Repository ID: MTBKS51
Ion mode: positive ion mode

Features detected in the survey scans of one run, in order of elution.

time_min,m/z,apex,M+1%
14.94,547.485,3.2e1,-
14.95,526.430,8.6e1,-
14.95,492.458,7.7e1,-
14.95,548.513,5.0e1,-
14.95,422.371,4.8e1,-
14.95,265.253,4.3e1,-
14.95,462.409,3.8e1,-
14.95,241.887,3.8e1,-
14.95,473.360,3.6e1,-
14.95,646.615,3.4e1,-
14.95,415.299,3.0e1,-
14.96,614.491,1.1e2,-
14.96,468.449,9.7e1,-
14.96,494.469,9.1e1,49
14.96,223.989,8.5e1,-
14.96,542.444,7.7e1,-
14.96,540.440,5.1e1,-
14.96,423.352,5.1e1,-
14.96,503.436,3.6e1,-
14.96,469.467,3.5e1,-
14.96,558.505,3.5e1,-
14.96,619.440,3.2e1,-
14.97,366.323,5.9e1,-
14.97,564.545,5.1e1,-
14.97,286.904,3.6e1,-
14.97,533.475,3.3e1,-
14.97,553.546,3.1e1,-
14.98,506.474,9.7e1,-
14.98,594.589,5.3e1,-
14.98,550.531,5.1e1,-
14.98,115.968,4.8e1,-
14.98,598.504,4.6e1,-
14.98,488.420,4.6e1,-
14.98,510.504,4.5e1,-
14.98,590.565,4.2e1,-
14.98,537.508,3.8e1,-
14.98,592.565,5.7e1,-
14.98,245.881,4.9e1,-
14.98,659.512,3.7e1,-
14.98,644.491,3.0e1,-
14.99,600.481,5.5e1,-
14.99,606.591,5.4e1,-
14.99,602.563,3.9e1,-
15.00,518.470,7.6e1,-
15.00,470.467,6.1e1,-
15.00,426.396,3.6e1,-
15.00,457.341,3.0e1,-
15.01,490.438,6.2e1,-
15.01,497.488,4.6e1,-
15.01,602.552,3.9e1,-
15.01,391.289,3.9e1,-
15.01,574.536,3.7e1,-
15.02,578.551,5.1e1,-
15.02,568.486,4.7e1,-
15.02,465.407,4.5e1,-
15.02,397.336,3.2e1,-
15.02,176.955,3.2e1,-
15.03,572.457,8.9e1,-
15.03,481.452,5.1e1,-
15.03,474.399,3.8e1,-
15.03,421.356,3.6e1,-
15.03,501.403,3.5e1,-
15.03,582.589,3.5e1,-
15.03,559.502,3.3e1,-
15.03,539.537,3.1e1,-
15.03,438.391,8.4e1,-
15.04,464.419,6.1e1,-
15.04,545.483,3.8e1,-
15.04,443.341,3.8e1,-
15.04,568.578,3.6e1,-
15.04,525.515,3.5e1,-
15.05,144.985,5.9e1,-
15.05,165.989,5.2e1,-
15.05,513.424,4.4e1,-
15.05,499.401,4.1e1,-
15.05,593.570,3.7e1,-
15.05,555.449,3.4e1,-
15.05,543.451,3.3e1,-
15.05,591.564,3.3e1,-
15.05,603.561,3.1e1,-
15.06,524.519,6.5e1,-
15.06,380.332,5.5e1,41
15.06,507.468,5.1e1,-
15.06,450.406,4.6e1,-
15.06,616.468,4.4e1,-
15.07,530.465,6.0e1,-
15.07,379.303,5.4e1,-
15.07,423.345,5.3e1,-
15.07,422.376,5.3e1,-
15.07,462.401,5.1e1,-
15.07,487.367,4.7e1,-
15.07,429.315,4.4e1,-
15.07,174.961,3.9e1,-
15.08,243.886,1.2e2,-
15.08,618.591,5.1e1,-
15.08,588.558,4.2e1,-
15.08,489.423,4.1e1,-
15.08,357.259,4.1e1,-
15.09,556.455,7.2e1,-
15.09,594.589,5.5e1,-
